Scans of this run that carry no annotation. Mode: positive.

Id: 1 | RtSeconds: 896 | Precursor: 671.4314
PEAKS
m/z 109.098 | height 8
m/z 145.102 | height 13
m/z 159.115 | height 31
m/z 169.098 | height 16
m/z 185.128 | height 20
m/z 197.128 | height 10
m/z 209.154 | height 15
m/z 245.151 | height 10
m/z 253.192 | height 15
m/z 254.202 | height 12
m/z 271.203 | height 46
m/z 281.190 | height 18
m/z 283.206 | height 22
m/z 299.199 | height 59
m/z 300.196 | height 12
m/z 300.230 | height 11
m/z 301.214 | height 100
m/z 302.219 | height 27
m/z 317.207 | height 15
m/z 318.219 | height 11
m/z 319.228 | height 10
m/z 335.212 | height 19

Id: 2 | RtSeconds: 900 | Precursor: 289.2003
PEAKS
m/z 69.070 | height 10
m/z 79.051 | height 8
m/z 81.069 | height 19
m/z 93.064 | height 8
m/z 95.087 | height 10
m/z 105.071 | height 39
m/z 107.084 | height 15
m/z 109.104 | height 15
m/z 115.074 | height 11
m/z 119.083 | height 34
m/z 131.085 | height 8
m/z 133.104 | height 18
m/z 145.098 | height 12
m/z 147.115 | height 19
m/z 159.116 | height 100
m/z 160.122 | height 8
m/z 161.127 | height 14
m/z 173.134 | height 12
m/z 175.149 | height 7
m/z 215.181 | height 24
m/z 219.137 | height 10
m/z 243.178 | height 10

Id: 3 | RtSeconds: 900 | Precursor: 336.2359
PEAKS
m/z 69.069 | height 35
m/z 81.069 | height 21
m/z 95.083 | height 24
m/z 105.071 | height 28
m/z 109.099 | height 28
m/z 119.086 | height 29
m/z 121.098 | height 23
m/z 123.115 | height 15
m/z 131.085 | height 30
m/z 137.132 | height 15
m/z 143.085 | height 100
m/z 144.087 | height 20
m/z 145.100 | height 34
m/z 157.102 | height 30
m/z 159.114 | height 31
m/z 161.132 | height 14
m/z 171.117 | height 17
m/z 173.133 | height 25
m/z 185.131 | height 18
m/z 187.144 | height 17
m/z 199.145 | height 28
m/z 255.211 | height 35

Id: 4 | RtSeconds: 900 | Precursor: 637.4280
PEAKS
m/z 95.082 | height 10
m/z 109.098 | height 16
m/z 131.086 | height 10
m/z 143.085 | height 37
m/z 145.100 | height 13
m/z 157.098 | height 15
m/z 159.115 | height 12
m/z 161.094 | height 10
m/z 173.130 | height 18
m/z 175.078 | height 12
m/z 189.091 | height 37
m/z 199.144 | height 15
m/z 203.104 | height 13
m/z 245.150 | height 25
m/z 255.210 | height 75
m/z 273.216 | height 11
m/z 283.208 | height 24
m/z 284.200 | height 14
m/z 301.214 | height 100
m/z 302.220 | height 27
m/z 317.244 | height 10
m/z 319.235 | height 13

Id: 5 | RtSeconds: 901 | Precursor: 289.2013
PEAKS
m/z 81.068 | height 30
m/z 93.066 | height 15
m/z 95.086 | height 24
m/z 105.070 | height 30
m/z 107.087 | height 18
m/z 109.102 | height 15
m/z 119.086 | height 22
m/z 121.100 | height 16
m/z 131.081 | height 12
m/z 133.100 | height 14
m/z 143.084 | height 13
m/z 145.101 | height 22
m/z 159.115 | height 100
m/z 160.118 | height 17
m/z 161.130 | height 21
m/z 173.132 | height 27
m/z 174.138 | height 10
m/z 185.134 | height 10
m/z 187.142 | height 9
m/z 215.183 | height 15
m/z 219.136 | height 15
m/z 243.172 | height 11

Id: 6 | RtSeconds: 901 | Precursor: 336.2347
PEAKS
m/z 69.070 | height 33
m/z 81.071 | height 37
m/z 91.053 | height 18
m/z 93.070 | height 17
m/z 95.086 | height 39
m/z 105.070 | height 30
m/z 109.102 | height 24
m/z 119.085 | height 26
m/z 131.086 | height 40
m/z 143.084 | height 100
m/z 145.100 | height 25
m/z 147.077 | height 16
m/z 157.103 | height 19
m/z 159.115 | height 36
m/z 161.137 | height 16
m/z 171.116 | height 38
m/z 173.134 | height 31
m/z 185.132 | height 24
m/z 187.145 | height 25
m/z 199.149 | height 36
m/z 255.206 | height 22
m/z 289.218 | height 23

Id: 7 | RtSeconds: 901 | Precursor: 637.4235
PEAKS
m/z 81.067 | height 9
m/z 123.122 | height 7
m/z 131.087 | height 8
m/z 143.087 | height 22
m/z 157.104 | height 7
m/z 173.131 | height 21
m/z 177.089 | height 11
m/z 189.093 | height 24
m/z 199.145 | height 12
m/z 203.107 | height 8
m/z 219.136 | height 7
m/z 233.149 | height 11
m/z 245.157 | height 20
m/z 255.208 | height 44
m/z 256.207 | height 8
m/z 265.194 | height 9
m/z 283.204 | height 33
m/z 284.206 | height 7
m/z 301.213 | height 100
m/z 302.215 | height 25
m/z 303.222 | height 17
m/z 319.218 | height 9

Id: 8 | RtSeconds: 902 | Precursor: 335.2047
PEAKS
m/z 69.069 | height 20
m/z 81.069 | height 28
m/z 95.084 | height 24
m/z 105.068 | height 34
m/z 109.101 | height 22
m/z 119.083 | height 24
m/z 129.069 | height 18
m/z 131.087 | height 30
m/z 137.128 | height 19
m/z 143.084 | height 100
m/z 145.097 | height 28
m/z 147.115 | height 17
m/z 157.101 | height 30
m/z 159.116 | height 21
m/z 171.117 | height 20
m/z 173.133 | height 25
m/z 199.145 | height 22
m/z 243.208 | height 23
m/z 255.211 | height 27
m/z 289.217 | height 27
m/z 301.218 | height 20
m/z 317.210 | height 20

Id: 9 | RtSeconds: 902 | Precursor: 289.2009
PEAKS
m/z 81.068 | height 27
m/z 93.069 | height 9
m/z 95.086 | height 16
m/z 105.069 | height 42
m/z 107.085 | height 9
m/z 109.099 | height 7
m/z 115.075 | height 11
m/z 119.085 | height 28
m/z 121.099 | height 12
m/z 131.085 | height 11
m/z 133.100 | height 11
m/z 145.100 | height 19
m/z 147.116 | height 11
m/z 159.116 | height 100
m/z 160.119 | height 13
m/z 161.130 | height 9
m/z 173.130 | height 29
m/z 174.133 | height 8
m/z 187.147 | height 10
m/z 215.175 | height 18
m/z 219.138 | height 8
m/z 243.174 | height 8

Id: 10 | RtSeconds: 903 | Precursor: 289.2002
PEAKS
m/z 69.069 | height 8
m/z 81.069 | height 21
m/z 93.070 | height 8
m/z 95.085 | height 19
m/z 105.069 | height 44
m/z 107.084 | height 9
m/z 109.101 | height 8
m/z 115.074 | height 10
m/z 119.085 | height 30
m/z 121.099 | height 8
m/z 131.084 | height 9
m/z 133.100 | height 12
m/z 145.098 | height 23
m/z 147.116 | height 15
m/z 159.115 | height 100
m/z 160.119 | height 18
m/z 161.130 | height 9
m/z 173.132 | height 31
m/z 185.132 | height 8
m/z 215.179 | height 14
m/z 219.138 | height 9
m/z 243.170 | height 14

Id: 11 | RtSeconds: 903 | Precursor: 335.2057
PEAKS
m/z 69.069 | height 18
m/z 81.070 | height 23
m/z 95.084 | height 21
m/z 105.071 | height 14
m/z 109.099 | height 24
m/z 119.083 | height 14
m/z 131.086 | height 14
m/z 143.085 | height 35
m/z 145.099 | height 17
m/z 147.115 | height 17
m/z 157.098 | height 13
m/z 159.114 | height 30
m/z 161.135 | height 20
m/z 173.130 | height 20
m/z 189.165 | height 14
m/z 243.206 | height 27
m/z 244.212 | height 13
m/z 245.221 | height 15
m/z 255.207 | height 14
m/z 289.214 | height 100
m/z 290.216 | height 18
m/z 317.212 | height 19

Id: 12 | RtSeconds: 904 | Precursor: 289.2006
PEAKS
m/z 81.069 | height 19
m/z 93.070 | height 8
m/z 95.085 | height 19
m/z 105.069 | height 47
m/z 107.085 | height 10
m/z 109.102 | height 8
m/z 115.075 | height 7
m/z 119.085 | height 28
m/z 131.085 | height 6
m/z 133.102 | height 10
m/z 135.116 | height 6
m/z 145.100 | height 21
m/z 147.116 | height 12
m/z 159.116 | height 100
m/z 160.119 | height 12
m/z 161.132 | height 8
m/z 173.132 | height 29
m/z 185.133 | height 7
m/z 187.147 | height 7
m/z 215.177 | height 14
m/z 219.138 | height 10
m/z 243.174 | height 9

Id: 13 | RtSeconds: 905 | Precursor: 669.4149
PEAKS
m/z 271.205 | height 17
m/z 289.215 | height 100
m/z 290.218 | height 18
m/z 299.199 | height 7
m/z 317.210 | height 11
m/z 318.214 | height 3

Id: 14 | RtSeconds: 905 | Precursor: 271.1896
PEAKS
m/z 81.071 | height 32
m/z 95.081 | height 14
m/z 105.067 | height 34
m/z 107.085 | height 12
m/z 131.084 | height 40
m/z 143.083 | height 41
m/z 144.095 | height 11
m/z 145.100 | height 100
m/z 146.103 | height 13
m/z 157.102 | height 19
m/z 159.116 | height 33
m/z 160.121 | height 14
m/z 171.115 | height 21
m/z 173.131 | height 33
m/z 183.110 | height 13
m/z 185.131 | height 24
m/z 187.147 | height 38
m/z 197.124 | height 16
m/z 199.143 | height 14
m/z 201.118 | height 25
m/z 211.142 | height 15
m/z 253.190 | height 13

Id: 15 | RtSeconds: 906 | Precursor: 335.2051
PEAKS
m/z 81.068 | height 18
m/z 95.086 | height 9
m/z 105.069 | height 16
m/z 107.083 | height 9
m/z 109.100 | height 11
m/z 119.086 | height 14
m/z 133.098 | height 9
m/z 147.116 | height 12
m/z 149.132 | height 13
m/z 159.118 | height 12
m/z 161.133 | height 9
m/z 173.133 | height 12
m/z 185.131 | height 9
m/z 189.165 | height 16
m/z 243.211 | height 35
m/z 244.217 | height 11
m/z 245.224 | height 25
m/z 246.227 | height 8
m/z 271.208 | height 10
m/z 289.216 | height 100
m/z 290.222 | height 16
m/z 317.216 | height 10

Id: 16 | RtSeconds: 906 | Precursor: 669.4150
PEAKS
m/z 271.204 | height 17
m/z 289.214 | height 100
m/z 290.218 | height 19
m/z 299.199 | height 8
m/z 317.210 | height 12

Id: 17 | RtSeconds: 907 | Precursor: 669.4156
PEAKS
m/z 271.205 | height 16
m/z 272.206 | height 4
m/z 289.215 | height 100
m/z 290.217 | height 19
m/z 299.198 | height 8
m/z 317.210 | height 11

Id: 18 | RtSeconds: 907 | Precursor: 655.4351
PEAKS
m/z 133.097 | height 3
m/z 171.134 | height 3
m/z 189.163 | height 4
m/z 243.170 | height 4
m/z 271.203 | height 20
m/z 272.209 | height 3
m/z 285.221 | height 10
m/z 289.214 | height 100
m/z 290.218 | height 20
m/z 299.201 | height 8
m/z 303.230 | height 38
m/z 304.238 | height 8
m/z 317.211 | height 8

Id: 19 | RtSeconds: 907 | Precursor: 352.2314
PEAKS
m/z 81.069 | height 15
m/z 95.084 | height 15
m/z 105.069 | height 44
m/z 107.085 | height 9
m/z 119.085 | height 70
m/z 145.100 | height 38
m/z 147.120 | height 14
m/z 159.115 | height 32
m/z 161.134 | height 14
m/z 173.132 | height 33
m/z 174.133 | height 11
m/z 187.147 | height 22
m/z 215.175 | height 16
m/z 219.134 | height 36
m/z 229.153 | height 9
m/z 243.175 | height 19
m/z 243.206 | height 15
m/z 253.194 | height 13
m/z 271.204 | height 44
m/z 289.215 | height 100
m/z 290.214 | height 20
m/z 299.197 | height 16

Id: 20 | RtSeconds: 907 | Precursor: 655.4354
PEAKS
m/z 189.163 | height 4
m/z 271.204 | height 21
m/z 285.219 | height 9
m/z 289.215 | height 100
m/z 290.217 | height 21
m/z 299.196 | height 7
m/z 303.230 | height 41
m/z 304.231 | height 7
m/z 317.207 | height 9

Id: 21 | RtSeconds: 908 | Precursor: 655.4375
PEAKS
m/z 133.098 | height 3
m/z 189.162 | height 6
m/z 271.204 | height 15
m/z 272.211 | height 3
m/z 285.221 | height 9
m/z 289.215 | height 100
m/z 290.219 | height 18
m/z 299.201 | height 8
m/z 303.230 | height 38
m/z 304.235 | height 9
m/z 317.207 | height 12

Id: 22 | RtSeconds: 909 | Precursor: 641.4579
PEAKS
m/z 81.067 | height 4
m/z 133.101 | height 8
m/z 147.114 | height 4
m/z 153.126 | height 4
m/z 171.136 | height 5
m/z 189.162 | height 12
m/z 285.219 | height 17
m/z 286.221 | height 3
m/z 301.215 | height 4
m/z 303.230 | height 100
m/z 304.232 | height 27
m/z 321.237 | height 9

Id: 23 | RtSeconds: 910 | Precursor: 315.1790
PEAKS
m/z 67.053 | height 17
m/z 81.070 | height 15
m/z 93.071 | height 5
m/z 105.071 | height 5
m/z 109.100 | height 100
m/z 110.104 | height 13
m/z 117.083 | height 4
m/z 119.083 | height 9
m/z 133.102 | height 4
m/z 145.101 | height 6
m/z 159.113 | height 9
m/z 161.132 | height 5
m/z 173.131 | height 5
m/z 183.117 | height 4
m/z 189.086 | height 5
m/z 201.124 | height 4
m/z 207.100 | height 18
m/z 229.115 | height 4
m/z 232.110 | height 4
m/z 243.206 | height 3
m/z 253.199 | height 4
m/z 299.196 | height 5

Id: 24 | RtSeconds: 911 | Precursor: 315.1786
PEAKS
m/z 67.054 | height 21
m/z 69.068 | height 5
m/z 81.071 | height 10
m/z 95.089 | height 4
m/z 105.073 | height 4
m/z 107.083 | height 7
m/z 109.101 | height 100
m/z 110.104 | height 9
m/z 131.089 | height 4
m/z 145.099 | height 4
m/z 147.116 | height 4
m/z 159.076 | height 3
m/z 159.117 | height 5
m/z 161.096 | height 6
m/z 161.126 | height 6
m/z 189.088 | height 5
m/z 207.101 | height 17
m/z 231.109 | height 5
m/z 243.200 | height 5
m/z 253.195 | height 5
m/z 289.203 | height 4
m/z 299.202 | height 7

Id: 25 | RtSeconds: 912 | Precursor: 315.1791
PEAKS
m/z 67.053 | height 17
m/z 69.070 | height 5
m/z 81.069 | height 17
m/z 95.088 | height 5
m/z 105.067 | height 7
m/z 107.083 | height 12
m/z 109.101 | height 100
m/z 110.104 | height 12
m/z 119.087 | height 8
m/z 145.098 | height 6
m/z 147.115 | height 5
m/z 159.117 | height 6
m/z 161.128 | height 8
m/z 185.139 | height 5
m/z 197.130 | height 4
m/z 207.103 | height 12
m/z 231.101 | height 7
m/z 245.217 | height 5
m/z 253.196 | height 5
m/z 281.180 | height 5
m/z 289.214 | height 5
m/z 299.199 | height 10

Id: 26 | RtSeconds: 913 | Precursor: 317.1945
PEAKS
m/z 67.053 | height 24
m/z 81.069 | height 39
m/z 95.084 | height 29
m/z 105.068 | height 57
m/z 107.084 | height 21
m/z 109.102 | height 100
m/z 110.105 | height 15
m/z 119.087 | height 16
m/z 133.101 | height 31
m/z 145.100 | height 21
m/z 147.116 | height 19
m/z 157.100 | height 17
m/z 159.117 | height 26
m/z 161.130 | height 17
m/z 187.145 | height 19
m/z 207.099 | height 19
m/z 243.212 | height 31
m/z 253.193 | height 14
m/z 261.219 | height 14
m/z 271.204 | height 17
m/z 289.212 | height 30
m/z 299.194 | height 15

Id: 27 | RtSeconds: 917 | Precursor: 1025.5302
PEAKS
m/z 159.116 | height 3
m/z 177.053 | height 10
m/z 195.064 | height 14
m/z 283.204 | height 18
m/z 284.205 | height 4
m/z 301.217 | height 100
m/z 302.222 | height 22
m/z 449.283 | height 3
m/z 495.271 | height 35
m/z 496.275 | height 12
m/z 513.281 | height 16
m/z 514.284 | height 6

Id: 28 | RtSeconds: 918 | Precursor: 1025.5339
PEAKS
m/z 177.057 | height 7
m/z 195.064 | height 12
m/z 283.202 | height 19
m/z 284.207 | height 6
m/z 301.215 | height 100
m/z 302.218 | height 25
m/z 477.263 | height 4
m/z 495.270 | height 32
m/z 496.286 | height 12
m/z 513.279 | height 17
m/z 514.281 | height 6

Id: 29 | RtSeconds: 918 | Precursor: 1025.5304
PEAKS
m/z 177.050 | height 6
m/z 195.063 | height 13
m/z 283.205 | height 14
m/z 301.215 | height 100
m/z 302.217 | height 24
m/z 495.274 | height 31
m/z 496.272 | height 11
m/z 513.283 | height 17
m/z 514.291 | height 7

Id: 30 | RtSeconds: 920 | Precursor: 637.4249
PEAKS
m/z 95.091 | height 6
m/z 119.086 | height 7
m/z 135.122 | height 5
m/z 149.133 | height 5
m/z 153.090 | height 5
m/z 159.116 | height 9
m/z 191.103 | height 5
m/z 208.223 | height 6
m/z 219.133 | height 5
m/z 227.177 | height 7
m/z 239.269 | height 5
m/z 245.153 | height 6
m/z 255.210 | height 80
m/z 256.215 | height 14
m/z 265.198 | height 5
m/z 283.208 | height 10
m/z 284.210 | height 7
m/z 289.207 | height 10
m/z 301.213 | height 100
m/z 302.219 | height 14
m/z 319.205 | height 9
m/z 620.474 | height 6

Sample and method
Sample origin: Eremophila flabellata
MS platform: micrOTOF-Q II
Sample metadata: material: leaf extract; phylogenetic clade: h12; setting: eremean
Study: Plant tribe Myoporeae: 291 species and subspecies
Keywords: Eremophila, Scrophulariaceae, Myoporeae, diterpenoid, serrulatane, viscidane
